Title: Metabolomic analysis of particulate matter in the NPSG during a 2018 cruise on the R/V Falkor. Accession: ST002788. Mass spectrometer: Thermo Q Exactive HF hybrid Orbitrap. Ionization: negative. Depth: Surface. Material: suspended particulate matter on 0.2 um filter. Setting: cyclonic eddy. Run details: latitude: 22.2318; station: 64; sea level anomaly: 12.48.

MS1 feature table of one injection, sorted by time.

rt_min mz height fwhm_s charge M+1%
12.59 177.077 1.7e5 27 - -
12.59 60.975 1.6e5 6 - -
12.59 256.947 1.0e5 12 - -
12.61 117.055 8.2e4 5 - -
12.63 103.039 9.2e4 21 - -
12.66 129.055 3.6e5 71 - -
12.66 162.067 1.6e5 19 - -
12.66 149.962 1.4e5 20 - -
12.66 158.008 1.1e5 9 - -
12.67 150.950 1.2e5 18 - -
12.69 187.097 1.5e5 22 - -
12.69 243.124 1.1e5 16 - -
12.69 136.076 9.9e4 5 - -
12.69 157.086 9.5e4 26 - -
12.69 333.156 8.6e4 7 - -
12.70 143.107 3.1e5 58 - -
12.70 60.979 1.1e5 13 - -
12.70 207.953 1.0e5 9 - -
12.72 100.984 2.7e5 52 - -
12.72 83.049 1.1e5 14 - -
12.75 135.944 1.7e5 40 - -
12.75 273.135 1.1e5 17 - -
12.78 185.154 1.2e5 18 - -
12.78 187.062 1.0e5 6 - -
12.79 91.029 6.0e5 11 - -
12.79 61.002 5.0e5 8 - -
12.79 120.056 3.6e5 20 - -
12.79 61.017 2.1e5 7 - -
12.79 90.009 1.4e5 9 - -
12.79 160.051 1.1e5 7 - -
12.81 174.940 1.2e5 9 - -
12.81 149.994 1.1e5 23 - -
12.81 128.034 7.5e4 6 - -
12.82 60.869 5.2e5 9 - -
12.85 61.010 1.2e5 14 - -
12.85 150.959 1.1e5 23 - -
12.87 64.000 1.2e5 10 - -
12.88 367.036 1.1e5 8 - -
12.88 114.019 1.1e5 24 - -
12.90 92.024 4.2e5 5 - -
12.90 122.035 3.7e5 9 - -
12.90 81.045 3.1e5 17 - -
12.90 107.024 2.9e5 4 - -
12.90 95.024 2.2e5 9 - -
12.90 94.913 1.7e5 13 - -
12.90 99.019 1.7e5 12 - -
12.90 317.161 8.1e4 7 - -
12.91 339.904 3.1e5 90 - -
12.91 176.932 2.4e5 5 - -
12.94 114.935 2.7e5 9 - -
12.96 103.998 4.1e5 5 - -
12.96 91.021 2.4e5 11 - -
12.97 115.075 4.3e5 17 - -
12.99 434.800 3.4e5 5 - -
12.99 412.845 3.3e5 6 - -
12.99 61.027 2.5e5 17 - -
13.00 131.035 3.8e5 6 - -
13.02 65.013 6.7e5 6 - -
13.05 60.967 6.2e5 9 - -
13.05 61.017 5.8e5 10 - -
13.05 194.876 2.3e5 4 - -
13.06 526.777 4.3e5 25 - -
13.06 512.796 4.1e5 30 - -
13.06 61.009 2.5e5 14 - -
13.08 392.859 3.4e5 4 - -
13.09 527.826 6.7e5 22 - -
13.09 227.351 6.0e5 14 - -
13.09 198.927 4.6e5 28 - -
13.11 548.747 4.3e5 30 - -
13.12 413.833 5.0e5 21 - -
13.12 100.954 4.9e5 17 - -
13.14 198.918 5.3e5 25 - -
13.14 60.947 2.8e5 40 - -
13.15 80.916 5.1e5 21 - -
13.15 752.872 3.8e5 13 - -
13.17 97.029 6.5e5 26 - -
13.17 850.838 4.9e5 9 - -
13.17 96.983 4.1e5 8 - -
13.17 622.849 2.8e5 12 - -
13.19 735.845 6.2e5 21 - -
13.19 97.965 5.0e5 18 - -
13.19 60.869 3.9e5 14 - -
13.19 522.883 3.3e5 4 - -
13.19 637.877 2.9e5 6 - -
13.20 96.923 4.9e5 25 - -
13.20 507.852 4.0e5 24 - -
13.22 317.861 6.7e5 37 - -
13.22 627.790 3.8e5 29 - -
13.23 218.905 4.9e5 39 - -
13.26 227.350 4.6e5 13 - -
13.26 96.994 3.4e5 15 - -
13.28 644.817 3.6e5 5 - -
13.28 157.123 2.9e5 7 - -
13.31 434.800 3.3e5 39 - -
13.32 199.170 2.8e5 9 - -
13.34 100.954 5.0e5 6 - -
13.34 254.871 4.5e5 28 - -
13.34 331.842 2.2e5 6 - -
13.35 434.814 5.4e5 45 - -
13.37 60.869 5.6e5 13 - -
13.37 336.834 2.4e5 4 - -
13.38 529.823 2.8e5 9 - -
13.40 156.902 4.9e5 37 - -
13.40 227.354 4.7e5 29 - -
13.41 117.018 3.9e5 27 - -
13.41 114.935 3.1e5 18 - -
13.41 170.883 2.7e5 9 - -
13.43 337.906 5.6e5 19 - -
13.43 115.039 3.7e5 37 - -
13.46 73.028 3.8e5 11 - -
13.46 97.030 3.7e5 16 - -
13.49 91.021 3.0e5 8 - -
13.52 65.013 5.4e5 12 - -
13.52 75.008 2.7e5 19 - -
13.52 150.066 2.5e5 4 - -
13.54 74.024 1.8e5 5 - -
13.55 60.869 6.5e5 6 - -
13.55 61.115 6.3e5 8 - -
13.55 115.075 3.8e5 142 - -
13.55 316.871 1.9e5 8 - -
13.55 155.906 1.7e5 6 - -
13.57 87.008 4.0e5 216 - -
13.57 129.055 3.6e5 280 - -
13.57 101.060 2.4e5 18 - -
13.58 84.008 2.2e5 11 - -
13.60 61.027 2.7e5 32 - -
13.60 96.889 2.3e5 14 - -
13.61 199.170 2.8e5 14 - -
13.63 336.834 3.9e5 21 - -
13.64 213.149 2.1e5 5 - -
13.66 103.998 3.8e5 37 - -
13.66 272.855 1.9e5 20 - -
13.66 234.870 1.6e5 11 - -
13.66 96.995 1.5e5 8 - -
13.66 171.139 1.5e5 6 - -
13.67 127.039 2.2e5 89 - -
13.67 112.985 1.9e5 7 - -
13.69 157.051 5.0e5 5 - -
13.69 121.051 4.3e5 17 - -
13.69 107.043 3.9e5 27 - -
13.69 236.884 2.1e5 34 - -
13.69 161.081 2.1e5 47 - -
13.71 131.035 6.4e5 7 - -
13.71 130.040 5.6e5 5 - -
13.71 133.051 3.4e5 15 - -
13.71 256.877 3.1e5 18 - -
13.71 60.974 2.0e5 30 - -
13.71 97.965 1.9e5 8 - -
13.72 170.883 2.3e5 26 - -
13.72 256.236 2.3e5 16 - -
13.74 143.070 1.8e5 13 - -
13.75 339.904 2.9e5 22 - -
13.75 352.812 1.9e5 9 - -
13.75 262.903 1.8e5 8 - -
13.75 171.138 1.4e5 77 - -
13.75 155.071 1.0e5 7 - -
13.77 99.019 1.9e5 6 - -
13.77 284.268 1.7e5 31 - -
13.80 97.065 1.7e5 17 - -
13.81 60.957 2.9e5 65 - -
13.81 61.017 2.2e5 7 - -
13.81 238.879 2.2e5 27 - -
13.81 61.009 1.7e5 17 - -
13.81 336.846 1.6e5 13 - -
13.83 164.934 3.2e5 38 - -
13.83 96.911 1.9e5 15 - -
13.84 118.040 6.6e5 4 - -
13.84 134.035 6.5e5 5 - -
13.84 90.009 5.8e5 5 - -
13.84 105.045 5.8e5 7 - -
13.84 82.029 5.6e5 5 - -
13.84 107.024 5.3e5 7 - -
13.84 175.062 5.1e5 5 - -
13.84 81.045 5.0e5 5 - -
13.84 150.066 4.7e5 5 - -
13.84 82.040 4.7e5 6 - -
13.84 159.067 4.6e5 13 - -
13.84 95.024 4.5e5 8 - -
13.84 124.051 4.3e5 8 - -
13.84 108.019 4.2e5 5 - -
13.84 147.067 4.1e5 8 - -
13.84 186.078 3.9e5 11 - -
13.84 138.066 3.9e5 9 - -
13.84 123.055 3.7e5 11 - -
13.84 189.078 3.7e5 21 - -
13.84 65.997 3.5e5 16 - -
13.84 149.046 3.4e5 7 - -
13.84 93.008 3.2e5 5 - -
13.84 110.035 3.1e5 14 - -
13.84 205.072 3.1e5 18 - -
13.84 172.062 3.1e5 15 - -
13.84 162.067 3.0e5 28 - -
13.84 125.035 2.9e5 6 - -
13.84 111.055 2.9e5 7 - -
13.84 121.040 2.9e5 19 - -
13.84 202.073 2.3e5 6 - -
13.84 173.082 2.1e5 17 - -
13.84 137.035 1.3e5 16 - -
13.86 60.870 5.7e5 10 - -
13.86 158.007 1.4e5 61 - -
